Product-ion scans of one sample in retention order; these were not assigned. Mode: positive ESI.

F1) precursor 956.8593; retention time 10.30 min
{"peaks": {"102.1281": 329, "878.7259": 109, "913.7911": 423, "939.7582": 65, "956.8572": 999}}

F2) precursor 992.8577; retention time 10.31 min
{"peaks": {"88.1128": 124, "968.8586": 999, "992.8583": 713}}

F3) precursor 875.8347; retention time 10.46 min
{"peaks": {"263.2355": 71, "265.2506": 40, "575.4971": 840, "576.5008": 962, "577.5119": 798, "578.5157": 908, "601.5124": 855, "602.5162": 999, "603.5306": 69, "604.5303": 107, "840.7461": 64, "858.7564": 409, "872.9797": 69}}

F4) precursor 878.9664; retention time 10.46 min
{"peaks": {"575.4977": 462, "576.5007": 834, "577.5121": 595, "578.5151": 999, "579.5177": 234, "580.5250": 169, "581.5267": 108, "601.5140": 417, "602.5169": 921, "603.5210": 167, "604.5234": 264, "605.5298": 130, "858.7548": 48, "861.7693": 62}}

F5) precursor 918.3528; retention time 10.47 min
{"peaks": {"611.8758": 81, "612.8826": 344, "613.8874": 999, "614.8953": 292, "615.5097": 46, "615.8926": 44, "918.3435": 831}}

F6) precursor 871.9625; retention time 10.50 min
{"peaks": {"537.4849": 524, "551.4998": 62, "563.5013": 627, "565.5209": 43, "577.5149": 513, "601.5193": 52, "613.8895": 115, "836.6144": 50, "836.7655": 999}}

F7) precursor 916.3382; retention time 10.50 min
{"peaks": {"610.8710": 47, "611.8770": 549, "612.8840": 522, "613.8900": 202, "614.8919": 23, "916.3350": 999}}

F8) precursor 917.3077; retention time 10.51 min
{"peaks": {"611.8776": 173, "612.8830": 999, "613.8899": 603, "614.8942": 65}}

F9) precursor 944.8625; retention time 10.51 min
{"peaks": {"88.1126": 231, "612.8829": 118, "613.8865": 62, "917.3394": 35, "941.8240": 617, "944.8568": 999}}

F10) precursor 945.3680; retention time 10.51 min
{"peaks": {"88.1125": 213, "601.5203": 18, "603.5268": 18, "612.8807": 65, "613.8831": 46, "884.7584": 17, "917.3591": 36, "941.8260": 386, "942.3704": 17, "945.3734": 999}}

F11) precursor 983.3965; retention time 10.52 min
{"peaks": {"88.1127": 72, "941.8253": 67, "944.7651": 44, "944.8636": 192, "945.3691": 231, "945.7163": 77, "945.8577": 190, "958.7792": 999, "958.8657": 700, "959.3694": 128, "983.3939": 303}}

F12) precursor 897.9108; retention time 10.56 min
{"peaks": {"576.5066": 42, "599.5025": 212, "600.5058": 223, "601.5182": 167, "810.5961": 48, "880.7457": 94, "883.7733": 999}}

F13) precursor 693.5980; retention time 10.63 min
{"peaks": {"369.3503": 262, "370.3544": 869, "371.3579": 999, "372.3611": 388, "673.5882": 84}}

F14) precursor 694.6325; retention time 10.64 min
{"peaks": {"369.3499": 193, "370.3531": 735, "371.3565": 999, "372.3605": 580, "373.3629": 128, "579.5319": 435, "694.6281": 300}}

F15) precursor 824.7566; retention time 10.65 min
{"peaks": {"327.2276": 55, "551.4996": 298, "695.5704": 999, "824.7675": 247}}

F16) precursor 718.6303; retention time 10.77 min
{"peaks": {"147.1167": 48, "161.1324": 53, "369.3506": 355, "370.3544": 781, "371.3565": 460, "383.3674": 999, "397.3832": 51, "704.6304": 214, "718.6385": 490}}

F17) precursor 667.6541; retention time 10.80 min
{"peaks": {"161.1321": 45, "369.3504": 850, "370.3540": 999}}

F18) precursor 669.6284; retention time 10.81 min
{"peaks": {"369.3507": 411, "370.3540": 999, "371.3576": 775, "372.3607": 339, "669.6255": 430}}

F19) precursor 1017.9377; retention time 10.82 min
{"peaks": {"369.3518": 533, "575.5022": 80, "577.5155": 34, "589.5178": 35, "591.5332": 111, "593.5472": 116, "603.5321": 64, "617.5477": 121, "890.8149": 478, "1017.9343": 999}}

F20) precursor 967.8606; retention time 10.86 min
{"peaks": {"601.5165": 234, "603.5294": 60, "612.8842": 43, "617.5499": 284, "619.5651": 256, "620.5682": 43, "898.8989": 72, "899.8095": 53, "916.8295": 999, "967.8472": 387}}

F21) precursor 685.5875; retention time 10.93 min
{"peaks": {"143.0140": 33, "303.2269": 40, "329.2137": 99, "413.2655": 35, "468.4045": 21, "478.3883": 217, "515.4128": 236, "515.4412": 16, "532.3980": 25, "532.4317": 61, "532.5188": 9, "685.5839": 999}}

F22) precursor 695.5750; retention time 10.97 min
{"peaks": {"397.3827": 636, "398.3864": 999, "580.5381": 69, "651.6042": 42, "695.5703": 98}}

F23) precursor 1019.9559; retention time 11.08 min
{"peaks": {"369.3505": 433, "601.5192": 63, "645.5795": 59, "647.5954": 72, "737.6937": 34, "944.8602": 203, "1019.9493": 999}}

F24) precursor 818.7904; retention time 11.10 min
{"peaks": {"184.0723": 223, "519.5148": 55, "521.5270": 221, "545.5280": 111, "589.5522": 82, "760.5831": 999, "818.7935": 357}}

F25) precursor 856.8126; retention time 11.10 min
{"peaks": {"184.0724": 48, "519.5145": 75, "521.5280": 353, "535.5462": 120, "545.5266": 197, "547.5474": 49, "557.5264": 67, "559.5426": 999, "561.5571": 113, "583.5413": 41, "589.5590": 65, "760.5801": 795, "761.5018": 47, "818.7932": 577, "839.7815": 272}}

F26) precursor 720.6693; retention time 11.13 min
{"peaks": {"369.3503": 477, "397.3814": 156, "492.3992": 85, "579.5391": 60, "673.5856": 999, "720.6641": 261}}

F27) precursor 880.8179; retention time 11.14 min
{"peaks": {"305.2373": 42, "369.3506": 984, "397.3799": 346, "492.4042": 62, "495.4382": 64, "551.5021": 75, "579.5349": 312, "593.5335": 78, "607.5674": 112, "673.5880": 999, "720.5587": 132, "720.5956": 60, "720.6695": 385, "721.5789": 60, "880.8299": 741}}

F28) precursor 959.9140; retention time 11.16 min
{"peaks": {"575.5010": 134, "576.5049": 75, "601.5172": 437, "602.5209": 765, "603.5323": 158, "604.5359": 97, "630.5525": 85, "631.5632": 100, "632.5672": 126, "633.5783": 121, "635.5933": 107, "659.5956": 507, "660.5996": 999, "661.6105": 390, "662.6144": 887, "686.6137": 97, "932.8591": 157, "942.8529": 212}}

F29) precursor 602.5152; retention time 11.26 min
{"peaks": {"88.1129": 167, "591.3727": 55, "591.5685": 999, "602.5132": 194}}

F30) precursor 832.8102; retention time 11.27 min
{"peaks": {"184.0726": 195, "535.5417": 495, "559.5438": 474, "591.5742": 41, "758.5673": 488, "782.5612": 999, "832.8096": 864}}

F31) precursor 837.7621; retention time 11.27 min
{"peaks": {"184.0716": 29, "535.5430": 442, "559.5428": 363, "561.5552": 25, "758.5729": 110, "773.5278": 23, "782.5669": 262, "832.5829": 118, "832.8087": 505, "837.7620": 999}}

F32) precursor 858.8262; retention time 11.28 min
{"peaks": {"535.5381": 40, "537.5225": 43, "551.5017": 48, "559.5421": 447, "561.5588": 564, "565.5532": 482, "585.5537": 29, "593.5873": 27, "738.5794": 26, "782.5676": 28, "821.7896": 27, "832.8010": 39, "837.7651": 204, "838.6297": 51, "838.7643": 472, "841.7968": 79, "858.8231": 999}}

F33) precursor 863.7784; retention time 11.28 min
{"peaks": {"559.5429": 273, "561.5582": 350, "563.5737": 25, "565.5500": 93, "585.5600": 21, "837.7600": 29, "837.7847": 22, "838.6218": 25, "838.7684": 122, "841.7975": 51, "858.8233": 500, "863.7814": 999}}

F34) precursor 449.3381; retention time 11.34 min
{"peaks": {"59.0620": 125, "383.3284": 159, "413.2650": 999, "449.3331": 87}}

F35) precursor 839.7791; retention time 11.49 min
{"peaks": {"478.3814": 11, "535.5434": 146, "561.5569": 165, "563.5712": 13, "834.5888": 53, "834.8243": 216, "839.7794": 999}}

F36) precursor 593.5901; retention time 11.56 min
{"peaks": {"301.1421": 41, "413.2631": 354, "537.3920": 931, "593.5835": 999}}

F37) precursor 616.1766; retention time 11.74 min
{"peaks": {"365.3239": 26, "383.3301": 633, "557.1616": 127, "599.4380": 31, "616.1755": 999}}

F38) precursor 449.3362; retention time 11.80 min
{"peaks": {"59.0618": 999, "149.0214": 60, "391.2866": 136, "436.3381": 179}}

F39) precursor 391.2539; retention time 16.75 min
{"peaks": {"149.0230": 999, "167.0332": 113, "279.1581": 54}}

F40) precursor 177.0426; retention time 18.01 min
{"peaks": {"54.9893": 111, "56.9665": 141, "56.9743": 94, "71.9490": 85, "71.9606": 169, "98.9753": 677, "98.9933": 124, "99.0096": 93, "116.9849": 999, "119.0876": 266, "131.0836": 143, "134.9957": 544, "149.0228": 290, "153.0027": 278, "153.9747": 93, "159.0323": 63, "159.0875": 157, "177.0452": 357}}

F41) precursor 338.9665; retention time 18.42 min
{"peaks": {"98.9756": 102, "158.9952": 101, "177.0058": 243, "190.9515": 71, "195.0165": 535, "208.9657": 65, "210.9584": 70, "219.0166": 88, "237.0259": 380, "237.0630": 84, "250.9745": 66, "256.1290": 72, "256.9643": 105, "274.9735": 407, "279.0736": 70, "292.9845": 999, "335.0301": 88, "338.9674": 514}}

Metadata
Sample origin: Mus musculus
This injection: material: plasma; time: 10 months; treatment: maternal control diet plus BPA
Data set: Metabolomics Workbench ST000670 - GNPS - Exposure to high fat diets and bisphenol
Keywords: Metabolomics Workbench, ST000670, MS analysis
